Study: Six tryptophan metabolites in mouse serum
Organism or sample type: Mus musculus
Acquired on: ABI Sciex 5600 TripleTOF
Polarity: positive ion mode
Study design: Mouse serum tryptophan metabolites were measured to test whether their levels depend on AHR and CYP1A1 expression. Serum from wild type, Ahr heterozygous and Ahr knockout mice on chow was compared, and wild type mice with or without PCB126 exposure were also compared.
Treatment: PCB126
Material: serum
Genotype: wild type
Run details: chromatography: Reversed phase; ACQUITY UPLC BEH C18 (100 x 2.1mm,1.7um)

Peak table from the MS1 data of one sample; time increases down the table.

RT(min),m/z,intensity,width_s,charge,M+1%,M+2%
0.20,669.405,3.3e2,31,-,-,-
0.24,374.224,4.3e2,48,-,-,-
0.28,771.516,9.6e2,19,-,-,-
0.28,758.531,6.5e2,12,-,-,-
0.28,585.415,5.6e2,24,-,-,-
0.28,742.510,5.0e2,12,-,-,-
0.28,603.370,4.3e2,12,-,-,-
0.28,397.227,3.8e2,12,-,-,-
0.28,190.933,2.6e2,40,-,-,-
0.28,284.836,2.6e2,36,-,-,-
0.32,598.388,8.7e2,48,-,-,-
0.32,427.315,5.1e2,12,-,-,-
0.32,193.928,3.7e2,14,-,-,-
0.32,253.837,2.8e2,12,-,-,-
0.32,348.247,1.7e2,24,-,-,-
0.32,392.818,1.3e2,17,-,-,-
0.32,167.917,1.2e2,14,-,-,-
0.36,333.222,1.8e2,31,-,-,-
0.36,545.330,1.8e2,14,-,-,-
0.36,384.301,1.7e2,19,-,-,-
0.40,244.124,1.6e2,40,-,-,-
0.40,185.924,1.3e2,26,-,-,-
0.44,443.262,2.3e2,29,-,-,-
0.44,715.474,2.0e2,24,-,-,-
0.44,616.463,1.5e2,24,-,-,-
0.48,597.418,6.8e2,33,-,-,-
0.48,614.414,3.8e2,21,-,-,-
0.48,599.393,2.8e2,31,-,-,-
0.48,469.324,2.8e2,26,-,-,-
0.48,829.549,2.6e2,24,-,-,-
0.48,230.889,2.5e2,26,-,-,-
0.48,461.268,2.5e2,26,-,-,-
0.48,321.192,2.4e2,10,-,-,-
0.48,261.134,2.4e2,14,-,-,-
0.48,802.561,1.7e2,21,-,-,-
0.48,467.802,1.4e2,24,-,-,-
0.52,415.268,3.1e2,12,-,-,-
0.52,758.541,2.8e2,29,-,-,-
0.52,467.286,2.7e2,31,-,-,-
0.52,504.287,2.3e2,19,-,-,-
